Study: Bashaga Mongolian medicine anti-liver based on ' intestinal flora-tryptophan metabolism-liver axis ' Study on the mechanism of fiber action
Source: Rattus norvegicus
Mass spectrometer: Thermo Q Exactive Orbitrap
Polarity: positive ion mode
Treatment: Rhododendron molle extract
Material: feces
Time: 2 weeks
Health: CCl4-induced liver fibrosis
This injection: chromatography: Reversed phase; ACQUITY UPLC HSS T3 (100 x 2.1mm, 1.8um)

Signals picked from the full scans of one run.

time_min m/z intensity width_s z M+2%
5.15 499.339 1.5e6 11 - -
5.15 123.041 1.1e6 122 - -
5.15 256.263 1.0e6 9 - -
5.15 477.358 6.1e5 11 - -
5.15 480.353 3.8e5 11 - -
5.15 214.253 2.6e5 9 - -
5.15 162.984 2.6e5 48 - -
5.15 370.246 2.4e5 17 - -
5.15 514.354 2.0e5 24 - -
5.15 251.164 1.8e5 17 - -
5.19 482.330 1.6e6 9 1 -
5.19 501.321 1.2e6 9 - -
5.19 330.300 1.0e6 9 - -
5.19 457.367 8.9e5 11 1 -
5.19 439.356 8.4e5 28 1 -
5.19 520.226 8.0e5 9 - -
5.19 110.522 5.9e5 26 - -
5.19 400.329 2.2e5 35 - -
5.19 261.221 2.0e5 15 - -
5.19 378.231 2.0e5 9 - -
5.19 172.206 2.0e5 39 - -
5.19 323.258 1.9e5 15 - -
5.23 421.310 1.5e6 24 1 -
5.23 405.312 9.7e5 11 - -
5.23 382.332 5.3e5 9 - -
5.23 275.651 4.8e5 9 - -
5.23 382.222 3.1e5 9 - -
5.23 225.030 2.6e5 41 - -
5.23 142.976 2.2e5 30 - -
5.23 320.197 2.0e5 11 - -
5.26 318.688 1.3e6 11 2 -
5.26 184.003 7.8e5 52 - -
5.26 393.315 7.8e5 15 - -
5.26 100.510 3.1e5 56 - -
5.30 256.300 1.7e6 11 - -
5.30 102.536 1.1e6 58 - -
5.30 313.237 7.9e5 15 - -
5.30 593.332 6.0e5 17 - -
5.30 111.522 3.8e5 19 - -
5.30 190.050 2.9e5 17 - -
